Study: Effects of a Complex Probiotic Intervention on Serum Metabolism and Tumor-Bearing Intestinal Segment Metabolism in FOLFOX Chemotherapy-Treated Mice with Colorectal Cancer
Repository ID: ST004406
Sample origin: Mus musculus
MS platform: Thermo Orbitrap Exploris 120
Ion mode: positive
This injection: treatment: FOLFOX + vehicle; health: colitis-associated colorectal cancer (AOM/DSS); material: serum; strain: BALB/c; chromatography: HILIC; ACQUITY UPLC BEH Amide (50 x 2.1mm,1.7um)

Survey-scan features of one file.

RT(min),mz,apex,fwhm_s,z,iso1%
0.63,88.503,1.1e6,3,-,-
0.63,766.533,1.1e6,5,-,-
0.63,190.019,9.2e5,3,-,-
0.63,82.957,8.6e5,4,-,-
0.64,1149.350,1.5e6,3,-,-
0.64,740.519,1.4e6,5,-,-
0.64,726.539,1.4e6,5,-,-
0.64,765.613,1.3e6,3,-,-
0.64,608.387,9.9e5,9,-,-
0.64,81.395,9.4e5,3,-,-
0.64,82.729,6.4e5,4,-,-
0.65,702.538,1.9e6,5,-,-
0.65,778.048,7.9e5,3,-,-
0.66,81.731,3.3e6,3,-,-
0.66,730.575,2.8e6,7,-,-
0.66,742.537,1.5e6,4,1,59
0.66,398.761,1.1e6,3,2,55
0.66,800.575,1.1e6,3,-,-
0.66,735.539,9.5e5,4,-,-
0.66,90.067,9.4e5,7,-,-
0.66,772.549,9.0e5,5,-,-
0.66,89.731,8.3e5,5,-,-
0.66,81.842,6.5e5,3,-,-
0.66,168.065,4.4e5,10,-,-
0.66,150.055,3.3e5,25,-,-
0.67,750.602,3.5e6,5,1,37
0.67,718.537,2.3e6,5,1,42
0.67,774.563,1.3e6,15,1,57
0.67,826.597,1.1e6,6,-,-
0.67,270.315,8.6e5,3,-,-
0.67,310.222,5.3e5,5,-,-
0.67,696.440,4.7e5,7,-,-
0.67,864.653,4.5e5,3,-,-
0.67,429.784,4.0e5,3,-,-
0.69,529.530,3.2e6,3,1,32
0.69,358.228,3.1e6,3,1,22
0.69,573.556,2.4e6,3,1,49
0.69,150.058,2.0e6,5,-,-
0.69,822.603,1.4e6,7,1,48
0.69,266.186,1.2e6,4,-,-
0.69,823.565,3.5e5,4,-,-
0.69,272.295,3.4e5,3,-,-
0.69,743.576,3.1e5,3,-,-
0.70,212.118,1.7e6,4,-,-
0.70,617.583,1.3e6,3,1,37
0.70,258.279,9.9e5,5,-,-
0.70,701.562,4.6e5,7,-,-
0.70,366.336,3.5e5,4,-,-
0.70,779.578,3.0e5,9,-,-
0.70,521.337,2.9e5,9,-,-
0.70,331.190,2.5e5,3,-,-
0.70,854.625,2.5e5,5,-,-
0.70,241.093,2.0e5,3,-,-
0.70,792.591,2.0e5,5,-,-
0.70,256.264,1.6e5,5,-,-
0.71,274.274,3.6e6,5,1,15
0.71,86.060,2.8e6,21,-,-
0.71,836.548,9.5e5,4,1,50
0.71,838.559,7.3e5,4,1,39
0.71,827.599,6.9e5,5,-,-
0.71,90.091,6.0e5,41,-,-
0.71,661.606,5.3e5,3,-,-
0.71,772.524,5.0e5,4,-,-
0.71,242.284,4.9e5,4,-,-
0.71,652.409,4.6e5,8,-,-
0.71,841.654,3.7e5,3,-,-
0.71,894.658,3.4e5,4,-,-
0.71,864.574,3.2e5,3,-,-
0.71,825.618,2.9e5,5,-,-
0.71,872.559,2.4e5,9,-,-
0.71,102.091,2.1e5,44,-,-
0.71,200.034,2.0e5,4,-,-
0.71,740.487,1.8e5,5,-,-
0.71,111.092,1.5e5,33,-,-
0.71,288.253,1.5e5,18,-,-
0.71,100.112,1.5e5,29,-,-
0.72,802.592,1.9e6,9,1,52
0.72,866.626,1.2e6,5,1,50
0.72,804.607,8.2e5,10,1,41
0.72,83.060,6.1e5,44,-,-
0.72,172.087,5.2e5,25,-,-
0.72,279.083,5.2e5,5,-,-
0.72,870.653,3.3e5,6,-,-
0.72,477.311,3.2e5,8,-,-
0.72,614.484,3.0e5,41,-,-
0.72,135.044,2.6e5,25,-,-
0.72,849.562,2.5e5,6,-,-
0.72,300.202,2.5e5,21,-,-
0.72,159.008,2.0e5,3,-,-
0.73,173.071,2.2e6,23,-,-
0.73,842.626,9.2e5,6,1,48
0.73,177.066,8.6e5,23,-,-
0.73,318.300,7.6e5,5,-,-
0.73,252.126,6.1e5,6,-,-
0.73,795.570,5.9e5,9,-,-
0.73,99.055,5.9e5,9,-,-
0.73,113.071,5.9e5,5,-,-
0.73,799.605,5.9e5,6,-,-
0.73,191.082,5.4e5,31,-,-
0.73,81.045,5.3e5,29,-,-
0.73,286.101,4.8e5,13,-,-
0.73,110.071,4.7e5,33,-,-
0.73,244.263,4.5e5,4,-,-
0.73,97.076,3.5e5,32,-,-
0.73,147.055,3.4e5,28,-,-
0.73,845.532,3.2e5,11,-,-
0.73,524.371,2.0e5,29,-,-
0.73,482.294,1.9e5,11,-,-
0.73,187.225,1.7e5,20,-,-
0.73,234.149,1.6e5,5,-,-
0.74,169.076,3.3e6,33,1,14
0.74,125.071,1.8e6,21,-,-
0.74,175.087,9.4e5,26,-,-
0.74,818.591,8.2e5,9,1,58
0.74,272.186,7.4e5,13,-,-
0.74,122.071,7.3e5,27,-,-
0.74,198.185,5.2e5,3,-,-
0.74,200.237,5.2e5,4,-,-
0.74,140.082,5.1e5,6,-,-
0.74,146.060,4.5e5,25,-,-
0.74,266.173,4.4e5,3,-,-
0.74,85.076,3.9e5,25,-,-
0.74,226.159,3.6e5,62,-,-
0.74,252.159,3.6e5,7,-,-
0.74,429.373,3.5e5,23,-,-
0.74,72.081,3.2e5,33,-,-
0.74,540.447,2.5e5,43,-,-
0.74,401.262,2.3e5,8,-,-
0.74,881.504,2.3e5,10,-,-
0.74,784.497,2.2e5,17,-,-
0.74,181.108,1.8e5,4,-,-
0.74,796.075,1.5e5,5,-,-
0.74,398.290,1.5e5,3,-,-
0.75,108.056,2.4e6,28,-,-
0.75,226.180,2.1e6,3,1,13
0.75,244.191,1.8e6,5,1,17
0.75,300.290,1.5e6,4,1,19
0.75,167.093,1.1e6,5,-,-
0.75,130.086,6.6e5,10,-,-
0.75,158.060,6.5e5,27,-,-
0.75,246.134,5.9e5,7,-,-
0.75,902.577,5.1e5,33,-,-
0.75,828.553,5.0e5,19,1,53
0.75,344.212,4.6e5,3,-,-
0.75,149.071,4.5e5,22,-,-
0.75,246.097,4.4e5,7,-,-
0.75,180.175,4.3e5,3,-,-
0.75,224.038,3.4e5,15,-,-
0.75,90.055,3.1e5,31,-,-
0.75,627.534,2.6e5,21,-,-
0.75,306.124,2.5e5,33,-,-
0.75,242.114,2.0e5,5,-,-
0.75,443.272,2.0e5,10,-,-
0.75,126.055,2.0e5,18,-,-
0.75,144.102,1.5e5,17,-,-
0.75,228.123,1.4e5,5,-,-
0.75,167.074,1.4e5,3,-,-
0.76,86.096,2.0e6,4,-,-
0.76,218.092,1.9e6,28,-,-
0.76,171.092,7.1e5,23,-,-
0.76,251.077,7.0e5,4,-,-
0.76,167.081,5.9e5,22,-,-
0.76,511.303,5.5e5,18,-,-
0.76,154.053,4.7e5,4,-,-
0.76,712.454,4.7e5,9,1,50
0.76,137.046,4.1e5,5,-,-
0.76,170.071,3.9e5,33,-,-
0.76,307.108,2.9e5,29,-,-
0.76,148.060,2.5e5,26,-,-
0.76,475.282,2.4e5,15,-,-
0.76,517.331,2.2e5,12,-,-
0.76,338.245,2.1e5,7,-,-
0.76,274.201,1.8e5,3,-,-
0.76,465.285,1.7e5,15,-,-
0.77,171.149,6.7e5,50,-,-
0.77,500.304,6.0e5,11,-,-
0.77,137.071,3.1e5,23,-,-
0.77,714.468,2.9e5,7,-,-
0.77,286.090,2.1e5,5,-,-
0.77,800.668,1.8e5,31,-,-
0.77,658.510,1.7e5,42,-,-
0.77,129.102,1.7e5,28,-,-
0.77,421.070,1.6e5,3,-,-
0.78,344.316,6.0e5,5,-,-
0.78,181.097,6.0e5,5,-,-
0.78,245.095,5.4e5,5,-,-
0.78,118.086,2.8e5,30,-,-
0.78,72.044,1.8e5,7,-,-
0.78,909.533,1.4e5,10,-,-
0.80,75.100,7.0e5,38,-,-
0.80,199.180,1.8e5,37,-,-
0.80,246.243,1.6e5,4,-,-
0.80,275.048,1.3e5,6,-,-
0.80,195.123,1.3e5,9,-,-
0.80,371.228,1.2e5,17,-,-
0.81,242.175,7.8e5,7,1,15
0.81,767.541,4.0e5,13,-,-
0.81,1046.594,3.4e5,4,1,64
0.81,211.119,3.4e5,5,-,-
0.81,570.458,2.9e5,44,-,-
0.81,221.092,2.8e5,20,-,-
0.81,1074.625,2.1e5,5,-,-
0.81,291.080,1.8e5,5,-,-
0.81,128.071,1.8e5,19,-,-
0.81,92.037,1.8e5,47,-,-
0.81,594.370,1.2e5,3,-,-
0.82,209.074,2.9e6,5,1,11
0.82,139.050,1.5e6,4,-,-
0.82,289.031,8.1e5,5,-,-
0.82,777.585,7.2e5,13,-,-
0.82,311.013,5.4e5,7,-,-
0.82,97.040,3.8e5,32,-,-
0.82,84.044,3.2e5,35,-,-
0.82,219.095,2.9e5,23,-,-
0.82,124.087,2.8e5,23,-,-
0.82,482.405,2.4e5,47,-,-
0.82,174.079,2.3e5,17,-,-
0.82,388.342,1.8e5,3,-,-
0.82,464.283,1.8e5,11,-,-
0.82,232.118,1.5e5,4,-,-
0.82,309.206,1.5e5,10,-,-
0.82,438.379,1.4e5,24,-,-
0.82,400.306,1.1e5,5,-,-
0.82,146.081,9.8e4,7,-,-
0.83,173.067,1.1e6,5,-,-
0.83,186.222,1.0e6,60,-,-
0.83,790.559,6.9e5,13,1,61
0.83,326.987,4.9e5,6,-,-
0.83,130.061,3.0e5,5,-,-
0.83,87.055,2.8e5,31,-,-
0.83,308.139,2.7e5,5,-,-
0.83,100.076,2.4e5,33,-,-
0.83,260.185,2.3e5,4,-,-
0.83,385.306,1.8e5,19,-,-
0.83,121.032,1.7e5,19,-,-
0.83,294.170,1.7e5,3,-,-
0.83,865.528,1.4e5,11,-,-
0.83,291.195,1.0e5,5,-,-
0.84,416.301,3.1e5,5,-,-
0.84,142.061,1.4e5,3,-,-
0.84,388.269,1.1e5,6,-,-
0.84,223.169,1.1e5,3,-,-
0.84,312.217,1.0e5,6,-,-
0.84,253.143,1.0e5,5,-,-
0.84,282.279,9.1e4,5,-,-
0.85,333.206,4.4e5,4,-,-
0.85,140.118,4.4e5,33,-,-
0.85,237.149,3.8e5,4,-,-
0.85,820.641,2.4e5,10,-,-
0.85,372.274,2.2e5,7,-,-
0.85,85.028,1.9e5,58,-,-
0.85,417.118,1.6e5,5,-,-
0.85,132.987,1.5e5,13,-,-
0.85,152.071,1.4e5,18,-,-
0.85,319.227,1.4e5,7,-,-
0.86,175.082,1.2e6,5,-,-
0.86,257.059,4.6e5,5,-,-
0.86,180.088,2.8e5,5,-,-
0.86,213.038,2.5e5,5,-,-
0.86,189.066,2.3e5,27,-,-
0.86,283.175,2.3e5,23,-,-
0.86,115.050,2.2e5,5,-,-
0.86,209.023,1.8e5,13,-,-
0.86,85.040,1.5e5,5,-,-
0.86,407.183,1.3e5,11,-,-
0.86,377.231,1.2e5,7,-,-
0.86,600.468,1.1e5,20,-,-
0.86,345.134,9.6e4,6,-,-
0.87,197.064,9.2e5,5,-,-
0.87,103.050,4.9e5,5,-,-
0.87,235.119,3.8e5,7,-,-
0.87,772.494,1.5e5,10,-,-
0.87,240.032,1.4e5,3,-,-
0.87,148.961,1.1e5,10,-,-
0.87,818.633,1.0e5,7,-,-
0.88,493.292,4.2e5,17,-,-
0.88,146.980,3.8e5,25,-,-
0.88,402.358,3.0e5,4,-,-
0.88,188.201,2.4e5,6,-,-
0.88,678.470,2.2e5,14,-,-
0.88,88.022,1.4e5,26,-,-
0.88,452.394,1.2e5,23,-,-
0.88,227.994,1.1e5,11,-,-
0.88,789.553,1.1e5,6,-,-
0.88,487.299,8.8e4,9,-,-
0.88,788.519,8.6e4,7,-,-
0.90,191.077,5.9e5,5,-,-
0.90,770.483,4.5e5,15,-,-
0.90,246.170,3.0e5,3,-,-
0.90,175.050,2.2e5,30,-,-
0.90,751.568,1.9e5,13,-,-
0.90,821.650,1.4e5,12,-,-
0.90,139.123,1.3e5,25,-,-
0.90,304.108,1.3e5,24,-,-
0.90,920.587,1.3e5,23,-,-
0.90,345.231,1.1e5,13,-,-
0.91,144.982,9.2e5,25,-,-
0.91,154.098,8.6e5,6,-,-
0.91,88.039,2.2e5,5,-,-
0.91,143.082,2.2e5,18,-,-
0.91,148.072,2.0e5,5,-,-
0.91,239.164,1.4e5,3,-,-
0.91,858.590,9.3e4,3,-,-
0.92,213.059,1.5e6,5,-,-
0.92,202.216,9.9e5,7,1,12
0.92,229.033,6.1e5,5,-,-
0.92,509.288,4.8e5,18,-,-
0.92,258.108,4.4e5,5,-,-
0.92,826.562,3.9e5,20,1,33
0.92,533.287,3.0e5,17,-,-
0.92,329.139,2.4e5,13,-,-
0.92,372.111,2.1e5,5,-,-
0.92,686.439,1.9e5,11,-,-
0.92,794.627,1.5e5,9,-,-
0.92,130.050,1.5e5,21,-,-
0.92,131.045,1.4e5,3,-,-
0.92,494.296,1.4e5,11,-,-
0.92,467.277,1.3e5,10,-,-
0.92,103.039,1.0e5,16,-,-
0.92,127.087,9.6e4,22,-,-
0.92,185.071,9.3e4,6,-,-
0.92,878.575,9.0e4,13,-,-
0.92,512.415,8.7e4,4,-,-
0.93,145.076,6.1e5,6,-,-
0.93,441.049,4.7e5,6,-,-
0.93,750.564,3.8e5,11,-,-
0.93,203.081,3.7e5,45,-,-
0.93,491.277,3.6e5,17,1,31
0.93,234.043,2.8e5,5,-,-
0.93,531.270,2.6e5,7,-,-
0.93,353.232,2.3e5,28,-,-
0.93,292.158,2.2e5,19,-,-
0.93,822.540,2.0e5,16,1,62
0.93,186.066,1.9e5,29,-,-
0.93,174.066,1.8e5,29,-,-
0.93,409.306,1.6e5,15,-,-
0.93,549.260,1.4e5,11,-,-
0.93,391.209,1.3e5,17,-,-
0.93,70.029,1.2e5,18,-,-
0.93,531.308,1.1e5,14,-,-
0.93,362.150,1.1e5,10,-,-
0.93,253.064,9.4e4,7,-,-
0.93,96.044,9.1e4,17,-,-
0.93,725.561,8.7e4,7,-,-
0.94,137.046,6.1e5,7,-,-
0.94,130.065,3.5e5,31,-,-
0.94,453.343,2.2e5,12,-,-
0.94,472.997,1.8e5,6,-,-
0.94,326.081,1.5e5,10,-,-
0.94,473.266,1.3e5,15,-,-
0.94,547.244,1.2e5,11,-,-
0.94,907.528,1.1e5,19,-,-
0.94,156.077,1.1e5,6,-,-
0.94,729.594,1.1e5,17,-,-
0.94,628.538,9.2e4,12,-,-
0.94,679.261,9.1e4,7,-,-
0.95,130.159,2.0e6,5,1,10
0.95,457.023,6.2e5,6,1,19
0.95,120.066,5.7e5,29,-,-
0.95,289.064,3.2e5,13,-,-
0.95,222.058,2.8e5,9,-,-
0.95,169.061,2.7e5,29,-,-
0.95,258.984,2.5e5,7,-,-
0.95,274.958,1.8e5,5,-,-
0.95,300.253,1.8e5,4,-,-
0.95,270.112,1.6e5,28,-,-
0.95,510.291,1.4e5,17,-,-
0.95,485.287,1.3e5,16,-,-
0.95,279.232,1.2e5,7,-,-
0.95,873.561,1.1e5,13,-,-
0.95,132.066,9.4e4,17,-,-
0.95,166.061,8.2e4,11,-,-
0.96,122.081,5.9e5,31,-,-
0.96,178.071,4.3e5,32,-,-
0.96,132.102,2.9e5,33,-,-
0.96,778.575,2.0e5,5,-,-
0.96,106.032,1.1e5,17,-,-
0.96,204.077,1.1e5,21,-,-
0.96,142.123,9.3e4,17,-,-
0.96,566.514,8.3e4,7,-,-
0.97,596.416,1.9e5,18,1,38
0.97,296.140,1.3e5,3,-,-
0.97,851.638,1.3e5,21,-,-
0.97,664.418,1.2e5,13,-,-
0.97,584.020,1.2e5,4,-,-
0.97,106.040,1.0e5,19,-,-
0.97,766.575,8.5e4,12,-,-
0.98,111.055,3.4e6,5,-,-
0.98,151.061,2.6e6,6,1,7
0.98,283.104,1.7e6,6,1,11
0.98,321.060,1.4e6,5,1,12
0.98,305.085,1.0e6,5,1,11
0.98,138.055,4.1e5,7,-,-
0.98,194.139,3.4e5,3,-,-
0.98,246.134,1.8e5,7,-,-
0.98,650.439,1.7e5,17,-,-
0.98,500.189,1.2e5,4,-,-
0.98,430.377,8.5e4,9,-,-
0.99,186.076,3.6e5,6,-,-
0.99,181.028,3.5e5,21,-,-
